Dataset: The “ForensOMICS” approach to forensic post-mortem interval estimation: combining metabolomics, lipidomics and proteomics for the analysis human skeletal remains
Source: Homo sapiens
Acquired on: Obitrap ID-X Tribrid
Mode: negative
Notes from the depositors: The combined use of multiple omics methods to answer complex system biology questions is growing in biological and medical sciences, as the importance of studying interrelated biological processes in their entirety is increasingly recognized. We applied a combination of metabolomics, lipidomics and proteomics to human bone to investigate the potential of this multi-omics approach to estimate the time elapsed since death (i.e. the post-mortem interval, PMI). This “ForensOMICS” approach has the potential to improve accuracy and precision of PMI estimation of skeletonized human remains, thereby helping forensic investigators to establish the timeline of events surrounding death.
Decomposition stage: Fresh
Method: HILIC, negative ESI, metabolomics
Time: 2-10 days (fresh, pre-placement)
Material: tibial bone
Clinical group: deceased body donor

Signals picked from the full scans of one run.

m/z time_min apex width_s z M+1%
447.254 0.10 3.0e4 5 - -
436.875 0.96 2.9e4 68 - -
517.297 1.30 5.3e4 9 - -
684.337 1.30 4.3e4 10 - -
447.254 1.31 2.9e4 7 - -
658.288 1.38 4.1e4 8 - -
397.087 1.45 4.1e4 8 1 21
354.029 1.45 3.9e4 9 - -
536.197 1.45 3.9e4 8 1 40
625.447 1.47 4.9e4 5 1 36
600.373 1.47 4.1e4 8 1 50
641.373 1.47 3.5e4 6 - -
772.482 1.47 3.1e4 6 1 33
366.086 1.47 3.0e4 8 - -
691.534 1.48 1.4e5 5 1 50
569.334 1.48 1.0e5 6 1 52
511.173 1.48 9.3e4 6 1 38
421.278 1.48 5.4e4 6 - -
377.242 1.48 5.3e4 6 - -
730.436 1.48 5.3e4 8 1 60
527.287 1.48 5.1e4 6 1 42
377.299 1.48 4.4e4 6 - -
805.619 1.48 4.4e4 6 1 49
469.126 1.48 4.4e4 5 - -
375.255 1.48 4.0e4 8 - -
688.389 1.48 3.6e4 8 - -
494.358 1.48 3.5e4 9 - -
572.341 1.48 3.3e4 5 - -
494.150 1.48 3.2e4 6 - -
405.302 1.49 8.9e4 6 1 25
763.573 1.49 4.2e4 6 1 48
422.111 1.49 4.1e4 5 - -
438.287 1.51 7.3e4 8 - -
561.301 1.51 7.1e4 9 - -
675.387 1.51 6.5e4 12 - -
648.368 1.51 6.5e4 5 1 47
534.282 1.51 5.5e4 8 1 34
633.340 1.51 4.7e4 21 1 46
460.308 1.51 3.4e4 7 - -
727.386 1.53 8.5e4 8 - -
759.521 1.53 3.8e4 7 - -
432.991 1.53 3.8e4 7 - -
370.074 1.54 1.2e5 6 - -
411.268 1.54 9.0e4 8 - -
482.330 1.54 6.5e4 7 - -
637.323 1.54 5.7e4 10 - -
489.265 1.54 4.9e4 6 - -
1013.472 1.54 3.5e4 3 - -
829.391 1.54 3.0e4 3 - -
355.110 1.55 8.6e4 5 - -
407.167 1.55 7.2e4 5 - -
361.149 1.55 4.4e4 5 - -
1023.485 1.55 3.9e4 3 - -
668.360 1.55 3.5e4 5 - -
377.095 1.57 1.2e5 5 - -
487.305 1.57 6.6e4 6 - -
771.367 1.57 6.4e4 7 - -
855.401 1.57 4.1e4 4 - -
1157.551 1.57 3.9e4 4 - -
1076.493 1.57 3.6e4 4 - -
968.953 1.57 3.4e4 5 - -
999.458 1.57 3.3e4 4 - -
405.117 1.57 3.2e4 4 - -
490.098 1.57 2.9e4 5 - -
386.968 1.58 1.3e5 5 - -
439.282 1.58 8.3e4 8 - -
483.326 1.58 7.9e4 6 - -
393.017 1.58 6.2e4 5 - -
585.325 1.58 4.3e4 5 - -
1025.985 1.58 4.1e4 6 - -
1053.499 1.58 3.8e4 4 - -
728.385 1.58 3.7e4 7 - -
982.461 1.58 3.7e4 5 - -
902.439 1.58 3.6e4 4 - -
413.265 1.58 3.3e4 7 - -
1070.495 1.58 3.3e4 8 - -
812.394 1.58 3.1e4 4 - -
1140.521 1.58 3.0e4 6 - -
458.970 1.58 3.0e4 4 - -
684.337 1.59 1.3e5 8 - -
364.966 1.59 9.5e4 6 - -
606.322 1.59 7.0e4 12 - -
996.475 1.59 4.8e4 5 - -
944.517 1.59 4.3e4 4 - -
1012.476 1.59 4.2e4 6 - -
595.276 1.59 4.1e4 9 - -
1115.516 1.59 3.9e4 5 - -
586.325 1.59 3.0e4 5 - -
579.161 1.60 5.8e4 6 - -
530.995 1.60 5.7e4 3 - -
531.316 1.60 5.1e4 5 - -
370.993 1.60 5.0e4 5 - -
756.378 1.60 4.7e4 5 - -
1011.487 1.60 4.2e4 5 - -
784.364 1.60 4.0e4 7 - -
1089.502 1.60 4.0e4 5 - -
473.289 1.60 3.9e4 5 - -
459.066 1.60 3.3e4 3 - -
1027.488 1.60 3.2e4 4 - -
799.423 1.60 2.9e4 5 - -
